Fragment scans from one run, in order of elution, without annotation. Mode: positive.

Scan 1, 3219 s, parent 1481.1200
{"mass": [718.7166,719.7175,720.6050,721.6149,734.5664,735.6152,736.6619,737.6488,744.5935,745.6853,746.7090,747.6355,748.5093,749.6199,759.6969,760.6377,761.7055,762.8048,774.7454,775.6896,903.7886,904.7399,930.8198,943.8358,944.8657,1422.1423], "I": [50,47,1000,686,621,663,155,85,68,278,718,612,52,119,50,949,981,123,80,212,46,69,48,79,65,230]}

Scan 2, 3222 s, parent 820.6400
{"mass": [183.9799,184.8421,651.5911,678.6321,679.6099,761.5924,762.7162,802.7090], "I": [1000,44,500,74,823,75,235,55]}

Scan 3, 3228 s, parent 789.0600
{"mass": [183.9778,184.9743,186.0326,385.2554,404.2401,478.3864,504.4309,603.5809,647.4846,729.5011,745.4655,770.5964], "I": [1000,216,94,142,527,46,66,532,65,118,56,137]}

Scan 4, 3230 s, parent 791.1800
{"mass": [184.0183,185.0072,605.6017,607.6899,608.5614,649.5715,650.5499,731.5570,732.5585,747.5676,748.6013,772.6064,773.6005], "I": [659,73,1000,45,53,851,187,435,401,442,149,328,103]}

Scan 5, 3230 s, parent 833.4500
{"mass": [146.9812,184.0724,185.0761,478.3273,627.5314,649.5125,650.5159,772.5080,773.5068,774.5077], "I": [141,1000,52,68,42,274,190,45,120,76]}

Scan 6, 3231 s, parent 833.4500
{"mass": [184.0339,355.1016,478.3864,576.3348,649.6151,650.5750,772.6013,773.5890,774.5779], "I": [130,42,116,70,137,89,144,1000,659]}

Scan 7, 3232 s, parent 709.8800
{"mass": [184.0724,185.0761,186.0767,266.2834,267.2857,292.2987,293.3006], "I": [1000,296,245,62,71,64,59]}

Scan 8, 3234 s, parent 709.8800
{"mass": [184.0987,185.1374,186.0708,266.2588,289.7744,291.2275,292.2930,293.2793,311.3300,387.4493,388.3243,423.4173,524.4604,554.5832,568.6022,585.6520,586.7156,618.8535,650.5774,664.5809,667.4541,668.7521,669.3944,674.6545,691.6880,692.5634,693.4224,700.6923], "I": [1000,360,239,326,53,61,98,89,55,97,114,225,54,77,52,230,92,55,120,303,343,87,111,66,272,574,60,72]}

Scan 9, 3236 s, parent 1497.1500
{"mass": [734.6345,735.6418,736.6407,737.6372,748.6428,749.6764,750.6326,751.7276,760.6570,761.6511,762.6428,763.6428,774.6675,775.6707,776.6699,777.7020,918.7491,919.7422,944.9354,945.7412,1438.2030], "I": [372,790,856,356,51,146,141,55,378,885,1000,400,47,110,159,73,40,43,47,69,115]}

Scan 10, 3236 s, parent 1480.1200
{"mass": [718.5380,719.7402,720.6173,734.6097,735.6957,736.5693,744.7280,745.5765,746.6118,748.6475,749.7941,758.7360,759.6162,760.6211,761.9622,762.8035,774.6862,845.8030,1421.2600], "I": [48,252,722,818,176,113,100,219,871,129,44,60,78,1000,192,51,265,50,174]}

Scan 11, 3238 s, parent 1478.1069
{"mass": [496.5152,706.6405,717.7668,718.6621,730.6793,732.6910,734.5696,735.1882,744.6305,748.7666,758.5518,760.6375,762.6675,845.8901,884.6418,917.6680,927.7732,943.8862], "I": [40,48,92,427,81,137,642,53,1000,46,149,496,63,66,43,145,52,114]}

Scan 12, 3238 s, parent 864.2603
{"mass": [184.1060,266.9817,281.0801,341.0081,355.0621,371.1052,429.1171,445.1239,503.1296,519.2875,577.0670,782.6586,815.1051,829.2388], "I": [93,75,154,88,1000,215,286,271,360,98,173,179,991,278]}

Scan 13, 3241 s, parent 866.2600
{"mass": [281.1077,283.0830,341.1293,343.1135,355.0561,356.0392,357.1277,371.0956,373.1753,429.1897,430.1712,431.1479,445.1064,446.1684,447.1614,503.1871,504.2056,505.1959,521.1975,578.4622,579.1724,681.6742,801.0956,815.5143,817.1470,831.3024], "I": [67,53,50,51,399,323,440,145,66,86,72,136,90,74,111,81,102,166,52,47,114,45,50,47,1000,299]}

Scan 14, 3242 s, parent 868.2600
{"mass": [281.0228,282.1835,283.0511,355.1048,355.9944,357.0903,358.1007,359.0521,371.1101,373.1641,429.1173,430.0682,431.1428,446.2897,447.1365,448.1864,503.1170,504.2519,505.1762,506.2389,507.0970,521.2339,580.3110,683.7325,819.0469,833.2764,850.7734], "I": [72,40,45,184,156,354,171,146,62,69,50,112,69,44,101,60,47,55,99,71,99,43,62,122,1000,313,77]}

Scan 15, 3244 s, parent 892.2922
{"mass": [267.0457,280.9743,341.0810,355.0638,371.0986,429.1105,445.1783,503.1441,519.2023,577.2145,593.1143,707.8793,814.2345,815.3174,829.3843,832.7633,833.6689,874.5938], "I": [67,87,176,1000,114,191,168,293,49,98,43,53,62,349,146,48,41,56]}

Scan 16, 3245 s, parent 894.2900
{"mass": [266.9084,269.0374,281.1215,282.0898,340.9615,355.0637,356.0171,357.0939,371.0768,373.1458,429.1106,430.1076,431.1875,445.2200,446.1597,447.2015,503.2113,504.1966,505.1816,577.2172,578.2528,579.1709,709.5276,816.2156,817.1975,830.7517,831.3888,875.9150], "I": [114,85,211,159,133,1000,464,682,205,105,207,123,156,157,93,171,158,134,307,85,92,195,140,145,861,106,310,179]}

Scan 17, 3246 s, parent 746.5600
{"mass": [183.9860,184.9779,577.5632,603.6516,604.5822,605.5786,703.5149], "I": [1000,60,447,52,97,573,229]}

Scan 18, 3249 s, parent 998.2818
{"mass": [267.0037,281.0160,341.0350,355.0331,371.1455,429.0029,445.0972,503.1376,519.2598,724.7772,961.3771,962.6885,963.2999], "I": [74,311,141,397,157,666,124,509,63,44,53,423,1000]}

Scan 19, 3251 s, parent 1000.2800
{"mass": [249.0382,267.2202,268.9811,281.1233,282.2558,284.3286,325.1500,340.9958,342.1872,343.1606,355.1404,356.0878,357.2293,371.2223,373.1255,391.1705,429.1769,430.2108,431.2283,445.3109,447.1662,503.2838,504.2592,505.2001,578.2484,743.2010,964.7268,965.3286], "I": [41,68,86,103,107,40,63,102,42,42,196,97,84,79,80,61,325,238,338,146,109,177,84,300,59,40,473,1000]}

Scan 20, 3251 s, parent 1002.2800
{"mass": [281.1324,282.1246,341.1216,355.1120,356.1544,357.1428,371.2117,373.0593,374.1133,430.2256,431.1621,432.1385,446.1068,447.3224,448.3260,503.2594,504.3661,505.1448,506.2414,507.1551,597.1699,727.2550,951.3224,959.7002,966.5311,967.3534], "I": [56,85,74,191,84,131,47,72,65,251,334,62,69,43,88,49,70,250,68,105,44,50,54,46,178,1000]}

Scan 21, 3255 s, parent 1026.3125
{"mass": [266.9980,281.0420,297.0856,341.0414,355.0318,355.9519,371.1011,429.0990,445.1600,503.1063,519.0596,667.1785,961.8275,962.6348,963.3866], "I": [106,454,43,401,730,102,367,1000,269,891,152,53,69,73,354]}

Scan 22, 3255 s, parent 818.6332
{"mass": [184.0368,633.7586,677.6362,760.6438,761.3577,800.5964], "I": [106,66,470,1000,51,54]}

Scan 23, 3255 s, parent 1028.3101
{"mass": [251.0374,267.0362,281.0826,282.0613,341.1393,342.1194,342.9767,355.1277,356.1198,357.1791,371.1620,372.1457,373.2176,391.2453,429.1532,430.2165,431.0884,445.1516,446.2145,447.1982,503.3404,504.3906,505.2021,521.2010,553.5667,668.8213,964.4736,965.3489], "I": [253,238,863,82,369,285,137,496,376,564,568,350,158,101,818,454,765,287,80,160,536,518,1000,88,112,151,217,975]}

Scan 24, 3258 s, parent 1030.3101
{"mass": [222.9453,281.0041,282.0641,282.9634,283.9792,326.0952,343.0886,355.0664,355.9670,357.0311,358.0124,359.0940,371.1036,372.1929,373.1522,429.1525,430.2059,431.1459,432.1475,433.1924,445.1531,504.3492,505.1742,506.0935,507.1303,520.2207,965.8063,967.1207], "I": [197,828,539,436,465,153,422,386,216,725,298,163,269,296,379,1000,376,750,592,388,200,416,814,351,300,277,282,957]}

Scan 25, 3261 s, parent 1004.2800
{"mass": [270.0366,282.1093,283.1512,284.1980,309.2761,343.1275,357.0667,359.1993,375.1996,429.2224,429.9634,431.1631,432.1498,433.1044,448.1055,475.0573,503.3593,504.1795,505.2798,507.1906,508.3254,573.3019,606.4426,928.8746,967.5511,969.2552,970.3611,986.9199], "I": [47,46,77,62,63,123,54,102,45,99,76,150,84,143,47,100,52,81,189,123,72,84,45,50,61,1000,84,103]}

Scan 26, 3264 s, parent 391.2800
{"mass": [71.0942,113.0631,148.9145,166.9786,261.0161,279.0941,292.2931,293.3116,373.3416], "I": [109,294,898,181,215,1000,62,77,73]}

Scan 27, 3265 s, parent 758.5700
{"mass": [184.0569,574.5648,697.5925,698.5885,699.5591], "I": [1000,57,46,499,273]}

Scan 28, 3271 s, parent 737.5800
{"mass": [184.0726,185.0763,186.0770], "I": [1000,340,269]}

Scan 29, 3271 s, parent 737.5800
{"mass": [184.0142,185.0024,185.9963,186.9729], "I": [1000,423,305,63]}

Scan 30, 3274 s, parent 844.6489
{"mass": [184.0746,578.4565,659.0409,659.6659,703.6505,784.6693,785.6777,786.7625,801.4498,826.6857,827.8219], "I": [325,40,75,623,1000,123,211,220,91,422,43]}

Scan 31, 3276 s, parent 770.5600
{"mass": [184.0272,627.6323,628.6570,629.5814], "I": [108,79,140,1000]}

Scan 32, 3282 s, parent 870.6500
{"mass": [184.0258,306.0198,363.2819,479.3959,499.2597,504.4397,586.2038,588.4420,605.5481,614.3447,629.7216,684.6111,685.7224,687.5822,729.6581,730.6608,754.1182,810.7511,811.6938,812.6377,814.6141,824.7007,832.7822,834.8160,836.8851,852.7716,853.6990,854.7906], "I": [287,70,70,62,92,73,119,61,81,145,157,153,636,181,945,79,62,256,1000,695,142,69,74,111,67,997,143,64]}

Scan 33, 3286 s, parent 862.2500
{"mass": [183.9835,355.0604,371.1407,429.1788,445.1580,677.7053,801.7302,802.7113,803.5935,843.7491,844.7535], "I": [1000,61,75,48,106,176,74,240,59,57,69]}

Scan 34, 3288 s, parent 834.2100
{"mass": [184.0193,341.0578,355.0726,371.0766,429.0943,445.1182,650.5914,651.6301,773.6017,774.5900,775.5464], "I": [184,49,91,122,106,120,140,41,88,1000,266]}

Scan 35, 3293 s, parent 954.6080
{"mass": [264.2672,346.2202,356.1657,370.1383,403.0521,428.3350,478.3191,552.6048,553.5894,610.1034,612.7876,630.7156,682.3981,685.6853,744.6084,792.7174,808.6760,825.5095,834.6954,867.1642,874.8434,894.7920,895.8512,898.5398,918.8210,936.8104,937.5056,945.9050], "I": [253,127,74,90,88,80,75,128,66,65,605,616,53,61,81,169,323,56,70,69,57,193,54,116,89,1000,82,107]}

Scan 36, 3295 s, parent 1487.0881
{"mass": [545.4432,571.6401,573.5474,578.6134,580.6625,603.5964,627.5330,628.7421,678.5428,695.7681,697.6024,719.8114,722.7194,729.0243,744.6276,748.5072,752.6307,754.6506,756.6751,760.6146,770.9691,841.7329,884.7386,911.7432,1121.9755,1251.6948,1470.2039,1471.2521], "I": [134,385,261,293,189,1000,306,375,179,259,406,176,164,274,505,135,214,808,856,239,204,223,293,296,229,270,462,144]}

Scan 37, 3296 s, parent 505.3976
{"mass": [253.2972,266.2185,267.2330,281.1236,283.1010,311.2840,403.4136,445.3453,446.3389,447.3758,448.5019,449.4568,459.6659,460.3997,463.5032,470.2740,473.5037,487.3319,488.3979,489.1285,496.9603], "I": [61,49,56,93,144,50,44,118,165,621,49,80,85,185,42,42,42,1000,249,72,50]}

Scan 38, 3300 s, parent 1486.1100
{"mass": [460.3880,627.4415,723.7423,725.5768,734.7076,735.7577,736.6923,737.6062,748.8505,749.5682,750.6553,751.6151,752.6890,753.3784,757.7280,765.8004,768.6046,782.6525,810.6309,820.7361,834.9968,919.0104,920.7382,921.6228,934.7155,935.4940,949.7227,1427.2628], "I": [213,158,295,137,282,726,871,327,102,373,1000,875,303,92,142,306,157,100,73,92,100,142,179,220,242,189,137,590]}

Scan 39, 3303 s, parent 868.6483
{"mass": [184.1071,361.0994,479.0477,502.4141,506.4448,560.3290,584.3252,629.7565,683.6467,727.6051,756.6371,783.8168,808.7994,809.6621,810.6650,850.7089], "I": [104,53,49,86,47,73,80,49,663,59,49,61,138,228,1000,483]}

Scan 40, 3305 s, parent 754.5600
{"mass": [91.0548,122.1025,146.9809,184.0724,241.1910,364.2619,365.2616,366.2642,389.3038,390.3071,391.3097,392.9367,397.1208,504.4515,549.4815,571.4676,693.7691,695.4506], "I": [44,46,518,64,42,123,159,82,509,1000,833,41,40,43,210,550,45,387]}

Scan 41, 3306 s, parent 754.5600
{"mass": [364.2989,365.2879,366.2594,389.3460,390.3436,391.3222,613.6117,695.5408,735.6354,736.6195], "I": [812,1000,539,238,497,393,162,169,42,371]}

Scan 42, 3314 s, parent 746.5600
{"mass": [183.9846,184.9917,577.5557,603.5776,604.6067,605.5531,606.3000,703.5607,728.6643], "I": [717,72,45,89,116,1000,57,56,88]}

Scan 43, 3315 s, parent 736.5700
{"mass": [184.0726,185.0763,186.0769], "I": [1000,244,111]}

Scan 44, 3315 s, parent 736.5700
{"mass": [184.0377,185.0157,186.0446], "I": [1000,350,138]}

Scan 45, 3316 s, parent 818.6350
{"mass": [183.9946,550.3873,633.5780,675.9021,676.6675,677.5988,758.5562,759.5690,760.6340,774.4146,775.5693,799.9062,800.6135], "I": [697,47,704,43,70,591,123,480,1000,74,143,69,422]}

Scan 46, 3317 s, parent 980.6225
{"mass": [281.0613,330.1862,341.1002,355.0907,358.2017,392.1718,441.4063,503.2295,505.2630,517.6110,603.5212,623.5559,678.4022,725.1978,728.6406,765.0734,786.7544,834.8263,840.6514,841.8776,864.8849,893.9508,920.8618,935.9711,961.9872,962.9884,963.8450,964.6206], "I": [435,384,423,326,556,254,234,344,168,205,309,418,211,255,258,261,709,214,220,258,221,203,364,172,248,1000,550,249]}

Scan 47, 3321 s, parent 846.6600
{"mass": [183.9963,508.4563,561.9943,564.3151,568.6119,590.3262,661.6958,663.5943,705.6481,775.7444,786.7921,787.5918,788.7345,828.6476,829.7443], "I": [838,41,59,98,56,49,420,70,1000,42,128,373,115,237,74]}

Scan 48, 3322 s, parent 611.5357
{"mass": [221.0849,255.2289,277.3031,279.2747,281.1716,282.0819,283.2472,284.2418,295.2874,311.3408,313.2873,355.0895,356.0941,357.0390,371.1998,372.1434,578.1675,593.5892,594.3441], "I": [41,145,76,1000,73,69,902,331,51,159,112,641,853,358,57,49,45,453,87]}

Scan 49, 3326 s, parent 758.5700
{"mass": [184.0048,294.2423,574.5323,603.5575,617.5869,697.5001,698.5316,699.5194], "I": [1000,277,60,48,42,55,600,263]}

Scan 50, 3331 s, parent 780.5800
{"mass": [184.0055,389.3240,390.3090,391.2829,392.2698,393.2155,394.2736,395.3269,597.5553,639.6051,721.5497,761.6953,762.6086], "I": [57,181,840,1000,476,52,61,53,46,83,304,52,341]}

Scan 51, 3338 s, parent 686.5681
{"mass": [95.0851,118.0494,184.0733,266.2831,267.2864,268.2897,292.2976,293.3025,357.0631,361.0226,369.1729,378.0865,549.1629,574.9538], "I": [44,43,103,1000,976,147,113,182,45,54,45,40,46,46]}

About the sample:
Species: Mus musculus
Acquired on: LTQ Orbitrap Velos
Material: lung
Time: 4 days
Method: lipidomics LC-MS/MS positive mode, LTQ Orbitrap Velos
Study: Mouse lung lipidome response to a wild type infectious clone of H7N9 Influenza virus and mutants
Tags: omics, lipidomics, H7N9
